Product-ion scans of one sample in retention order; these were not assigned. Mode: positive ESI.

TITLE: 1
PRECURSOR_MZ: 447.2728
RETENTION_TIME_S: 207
# 质荷比  相对强度
87.0435  11
89.0599  22
100.0780  24
116.0709  16
128.0714  175
133.0914  24
140.1083  16
145.1006  10
156.1026  46
161.1318  39
163.1144  17
173.1299  11
255.2076  50
273.2248  53
274.2208  21
383.2941  13
428.3303  12
430.3320  999
431.3354  239
432.3381  25

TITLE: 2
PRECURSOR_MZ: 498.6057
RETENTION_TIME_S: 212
# 质荷比  相对强度
89.0609  438
131.0704  210
133.0877  540
144.0769  242
147.0397  185
160.0481  202
166.0872  203
174.0757  209
177.1131  506
181.0349  200
182.0581  173
189.0436  288
196.0868  383
207.0557  610
218.1005  228
233.0688  490
251.0809  774
277.0970  917
321.1208  238
365.1454  306
375.2032  197
496.2761  180
496.5997  794
496.9315  440
498.6052  999

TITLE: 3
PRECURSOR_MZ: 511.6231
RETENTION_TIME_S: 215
# 质荷比  相对强度
89.0564  271
133.0661  187
133.0862  933
138.0303  130
144.0778  330
163.0280  326
166.0950  130
174.0741  260
177.1121  999
181.0389  231
196.0839  258
207.0538  296
218.0973  167
221.1369  391
233.0658  157
240.1122  284
251.0839  529
277.0948  304
321.1206  323
331.1749  210
367.1530  134
375.1976  265
453.2026  160

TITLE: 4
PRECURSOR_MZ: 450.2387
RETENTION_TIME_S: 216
# 质荷比  相对强度
100.0760  16
126.0924  17
160.0728  10
161.1337  10
165.0902  10
178.0874  10
180.1021  11
187.1463  10
250.1117  42
251.1197  24
265.1321  26
273.2198  24
293.1331  12
310.1297  60
311.1278  16
325.1552  999
326.1589  195
327.1620  17
430.3308  168
431.3357  59
448.3463  10
450.2385  24

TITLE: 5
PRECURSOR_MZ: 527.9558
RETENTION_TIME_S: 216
# 质荷比  相对强度
133.0863  269
144.0783  133
177.1119  294
188.1067  65
196.0857  65
207.0547  105
210.1142  62
218.0990  124
221.1357  121
233.0684  60
243.1272  51
251.0795  157
277.0978  177
331.1721  50
365.1498  59
419.2277  55
435.2257  82
507.2786  70
525.2883  62
525.9531  352
526.2906  302
527.9586  999

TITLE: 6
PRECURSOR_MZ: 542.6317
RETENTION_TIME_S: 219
# 质荷比  相对强度
89.0615  71
133.0869  487
144.0800  157
166.0901  76
175.0960  58
177.1105  301
182.0598  58
188.1042  142
196.0849  66
207.0552  86
218.1015  90
221.1382  166
233.0702  128
251.0822  167
277.0958  125
283.1757  65
321.1227  63
540.6287  471
540.9629  491
542.6343  999

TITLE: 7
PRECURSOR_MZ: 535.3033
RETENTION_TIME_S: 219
# 质荷比  相对强度
89.0605  270
133.0863  999
144.0769  146
166.0836  106
174.0755  72
175.0998  69
177.1119  773
178.1136  92
188.1026  78
196.0859  106
199.0953  77
210.1221  111
221.1390  447
222.1420  102
243.1203  138
251.0814  90
277.0940  80
283.1776  87
331.1732  119
375.1977  93
391.1932  89
419.2274  108
435.2192  86
437.2393  148
463.2543  82
481.2679  93
507.2777  86
525.2960  92

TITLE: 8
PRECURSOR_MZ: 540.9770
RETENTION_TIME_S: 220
# 质荷比  相对强度
89.0614  223
131.0708  166
133.0853  999
138.0307  153
144.0779  414
147.0391  172
152.0596  191
174.0714  332
177.1115  913
178.1123  155
188.1027  186
196.0830  280
199.0963  134
207.0535  404
210.1166  264
218.0975  168
221.1421  232
233.0686  382
240.1120  147
251.0798  386
277.0994  241
321.0960  132
321.1220  230
479.2431  198
525.2884  223

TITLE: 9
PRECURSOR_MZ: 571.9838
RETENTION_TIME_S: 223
# 质荷比  相对强度
131.0692  31
133.0856  195
144.0781  90
160.0454  36
166.0908  83
174.0728  33
175.0934  38
177.1122  170
188.1050  89
207.0542  36
221.1375  56
232.1286  47
251.0832  42
262.1283  34
277.0988  41
279.0766  31
331.1772  44
569.9806  247
570.3133  258
571.9857  999

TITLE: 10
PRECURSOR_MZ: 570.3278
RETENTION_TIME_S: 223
# 质荷比  相对强度
89.0608  135
133.0858  999
144.0783  294
166.0897  310
168.1091  137
174.0729  110
175.0926  120
177.1125  818
182.0604  142
188.1043  319
196.0857  119
207.0544  119
218.1008  115
221.1360  296
251.0791  158
277.0908  182

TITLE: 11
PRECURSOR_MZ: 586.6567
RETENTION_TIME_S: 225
# 质荷比  相对强度
89.0590  90
133.0852  419
144.0755  255
160.0461  63
166.0910  161
177.1128  582
182.0592  110
188.1032  337
196.0828  78
199.0923  67
210.1180  163
221.1390  187
251.0779  116
277.0918  127
283.1740  146
331.1752  98
525.2864  69
551.3006  68
558.0148  435
584.6570  285
584.9906  192
586.6576  999

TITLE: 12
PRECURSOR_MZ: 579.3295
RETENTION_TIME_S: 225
# 质荷比  相对强度
89.0609  152
131.0712  159
133.0860  890
144.0767  263
152.0591  146
166.0881  208
174.0727  104
175.1036  88
177.1126  999
188.1014  138
207.0535  86
210.1181  175
221.1399  315
255.2096  85
265.1642  123
271.0603  115
283.1766  175
287.1479  174
309.1897  93
331.1727  90
347.1652  83
349.1831  90
419.2257  145
463.2529  83
479.2526  132
481.2563  148
525.2883  79
569.3124  88

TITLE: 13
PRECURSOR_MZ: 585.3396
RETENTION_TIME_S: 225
# 质荷比  相对强度
89.0615  175
133.0851  601
144.0773  496
166.0941  279
177.1118  999
178.1186  120
188.1030  338
196.0848  221
207.0539  171
210.1180  189
221.1382  330
232.1303  146
277.0963  206
523.2673  120
558.0172  409
569.3184  138

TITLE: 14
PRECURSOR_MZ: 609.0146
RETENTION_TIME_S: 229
# 质荷比  相对强度
89.0616  421
133.0847  837
144.0775  335
166.0881  121
177.1116  999
178.1171  243
180.1011  210
188.1021  177
199.0933  126
210.1140  108
221.1370  277
239.1509  157
265.1662  173
283.1738  224
287.1418  149
301.1562  144
303.1630  183
309.1931  164
317.1491  149
330.0992  260
331.1720  233
357.1797  118
359.1984  112
391.1978  108
435.2272  94
437.2382  111
507.2830  129
569.3130  160

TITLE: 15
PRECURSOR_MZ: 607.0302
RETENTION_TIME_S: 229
# 质荷比  相对强度
89.0606  263
133.0855  919
134.0894  139
144.0770  235
146.0906  139
166.0923  124
174.0728  190
177.1113  999
178.1155  151
180.0991  103
188.1006  118
221.1389  339
243.1175  144
283.1800  135
287.1389  114
299.1735  98
303.1409  141
317.1500  92
330.0954  226
358.1872  293
391.1909  128
435.2197  144
437.2401  93
482.1563  111
482.2699  172
523.2751  88
525.2906  116
569.3126  105

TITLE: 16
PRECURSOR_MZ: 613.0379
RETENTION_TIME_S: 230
# 质荷比  相对强度
89.0459  126
89.0602  118
95.0834  61
133.0846  999
144.0774  90
159.1069  74
164.0765  74
174.0661  64
177.1117  431
180.1051  111
188.1024  155
221.1375  299
223.1595  68
251.0803  111
277.0962  86
287.1404  76
315.1324  82
317.1519  100
319.1705  122
331.1566  73
347.1710  115
349.1787  100
361.1867  62
391.1953  90
402.1909  63
481.2612  116
507.2881  116
611.3206  85

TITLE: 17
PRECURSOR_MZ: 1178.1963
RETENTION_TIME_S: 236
# 质荷比  相对强度
126.0541  86
138.0540  172
144.0674  212
145.0656  77
159.0885  86
161.0913  118
167.0336  157
168.0371  80
168.0641  127
179.0375  105
186.0774  464
189.0866  165
190.0955  76
197.0454  134
204.0867  446
205.0891  76
214.0713  72
215.0565  86
217.0816  300
256.0842  119
274.0922  999
275.0946  77
288.1143  137
292.1016  381
316.1178  95
366.1375  87
785.3369  75
1097.6304  84

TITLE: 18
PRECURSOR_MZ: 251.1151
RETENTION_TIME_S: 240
# 质荷比  相对强度
107.0353  19
108.0328  14
109.0523  15
125.0045  13
134.0462  381
135.0493  28
136.0591  12
140.0269  19
149.9996  37
152.0577  26
165.0213  204
167.0229  41
178.0191  10
182.0497  999
183.0552  59
184.0479  47
194.0500  46
195.0498  14

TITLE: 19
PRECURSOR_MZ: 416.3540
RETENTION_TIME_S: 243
# 质荷比  相对强度
99.0966  55
124.0792  55
125.0191  51
145.0534  52
173.1418  53
187.0664  53
189.1253  53
233.1008  61
257.9804  52
264.2433  58
273.2214  300
299.1835  66
337.1967  87
382.1035  81
398.3387  116
414.3377  984
416.3544  999

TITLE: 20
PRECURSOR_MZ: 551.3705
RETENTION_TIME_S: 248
# 质荷比  相对强度
122.0961  14
126.0914  19
136.1102  15
166.0883  17
180.1018  20
227.1533  29
241.1704  15
271.1438  11
285.1579  18
299.1749  409
300.1825  892
301.1896  731
302.1935  124
303.1811  14
424.2585  79
425.2664  140
426.2751  999
427.2790  326
428.2814  40
549.3426  138

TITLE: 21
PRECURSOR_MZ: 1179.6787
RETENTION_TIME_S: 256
# 质荷比  相对强度
173.1307  185
185.1346  137
187.1460  285
189.1647  175
191.1763  140
199.1465  203
201.1634  463
203.1781  194
235.1314  196
249.1466  180
259.1660  176
391.3009  493
409.3110  257
419.2952  278
423.2916  129
435.2897  436
437.3040  999
438.3064  351
451.2810  218
453.3001  614
454.3002  215
455.3132  837
456.3157  295
465.2963  156
471.3128  220
481.2953  407
482.3008  278
499.3094  202

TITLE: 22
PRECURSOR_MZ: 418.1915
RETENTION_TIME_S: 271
# 质荷比  相对强度
110.0663  40
119.0438  76
130.0668  382
131.0700  43
145.0180  25
147.1156  35
180.1023  25
183.1240  27
184.1120  31
185.1307  28
195.0963  30
197.1335  25
222.1189  30
230.1182  47
243.0892  52
244.0950  999
245.1009  124
271.1249  28
274.1056  43
289.1302  498
290.1299  117
294.1433  32
295.1456  50
322.9969  26
339.2274  38
415.3397  46

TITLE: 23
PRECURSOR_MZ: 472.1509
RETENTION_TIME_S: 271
# 质荷比  相对强度
133.1016  45
135.0820  92
161.1333  54
173.1327  85
174.0848  50
175.1470  54
181.0805  76
185.1341  65
187.1446  57
191.0729  53
193.0464  54
206.0828  47
209.0857  93
214.0849  49
240.1676  62
261.1760  48
263.0816  999
264.0843  206
265.0992  60
273.2216  61
277.1867  51
281.0936  347
283.1210  47
291.0779  75
309.0826  200
310.0900  58
319.1901  53
472.1523  78

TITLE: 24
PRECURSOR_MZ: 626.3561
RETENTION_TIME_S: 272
# 质荷比  相对强度
209.0801  13
245.9333  13
247.9352  14
260.1141  13
287.9472  13
331.9543  17
351.9590  14
353.9547  20
393.9763  17
394.9709  17
413.9780  12
414.2970  39
415.9725  13
416.9721  12
455.9912  13
456.9973  13
476.9922  22
477.9896  41
478.9931  34
540.0034  44
541.0081  123
542.0090  43
559.0234  52
560.0161  13
622.0254  47
622.9102  12
623.0323  999
624.0339  330

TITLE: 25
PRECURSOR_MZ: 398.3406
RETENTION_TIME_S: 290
# 质荷比  相对强度
98.0959  7
398.3407  999

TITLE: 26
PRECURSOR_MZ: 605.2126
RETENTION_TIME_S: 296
# 质荷比  相对强度
126.0898  23
135.0472  12
137.0259  11
178.0855  24
197.0750  14
284.1505  12
315.0486  112
316.0511  21
339.2247  18
366.1787  25
406.0934  49
407.0951  11
420.1035  17
434.1189  11
457.2559  10
462.1201  21
478.1141  27
479.1221  32
480.1278  999
481.1278  274
482.1343  57
605.2092  42

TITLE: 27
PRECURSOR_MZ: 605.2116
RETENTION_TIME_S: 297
# 质荷比  相对强度
126.0913  33
134.0977  17
255.2074  18
312.0924  15
315.0487  113
316.0508  43
339.2184  11
406.0871  18
462.1210  12
478.1174  14
479.1168  33
480.1290  999
481.1319  246
482.1338  49
605.2178  38

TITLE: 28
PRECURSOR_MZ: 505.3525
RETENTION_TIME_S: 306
# 质荷比  相对强度
125.0936  21
137.0623  24
147.1172  22
180.0981  25
185.1347  22
203.1035  22
203.1401  22
203.1814  23
207.1341  27
217.1658  24
227.1506  32
228.0402  23
241.1700  80
255.1852  810
256.1929  999
257.1970  143
258.1996  35
263.0855  23
309.0811  38
362.1362  28
366.2491  43
379.2526  35
380.2682  81
381.2769  179
382.2837  54
383.2973  21
451.3123  21
505.3551  135

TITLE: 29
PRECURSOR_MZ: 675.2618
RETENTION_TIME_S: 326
# 质荷比  相对强度
129.0997  34
165.0606  34
211.1445  28
213.1634  36
315.1315  31
319.2932  32
337.1763  29
432.1063  30
459.1879  47
483.1766  46
497.1768  47
555.1918  32
586.2423  37
643.2449  30
644.2393  54
645.2186  39
646.2281  29
660.2480  160
661.2454  111
662.2525  63
675.2661  999

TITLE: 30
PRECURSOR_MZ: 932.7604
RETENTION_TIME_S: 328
# 质荷比  相对强度
84.0806  31
129.1030  165
136.0726  26
171.1093  37
181.0990  27
187.1081  999
188.1093  67
202.0826  25
209.0658  32
209.0941  66
213.1196  30
215.1329  27
242.1848  38
244.0900  27
259.0920  33
298.1403  45
316.1499  30
371.1315  25
482.2782  29
499.2930  103
564.2438  25
607.2761  32
619.3533  26
721.3511  27
812.4493  29
833.4584  35
849.3962  26
929.5564  31

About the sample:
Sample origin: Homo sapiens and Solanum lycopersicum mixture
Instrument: maXis
Material: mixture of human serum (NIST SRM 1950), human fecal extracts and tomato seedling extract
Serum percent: 20
Extract: 70/30 methanol/water, SPE Oasis HLB
Data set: Gradient benchmark dataset for ordination methods (q-TOF data only)
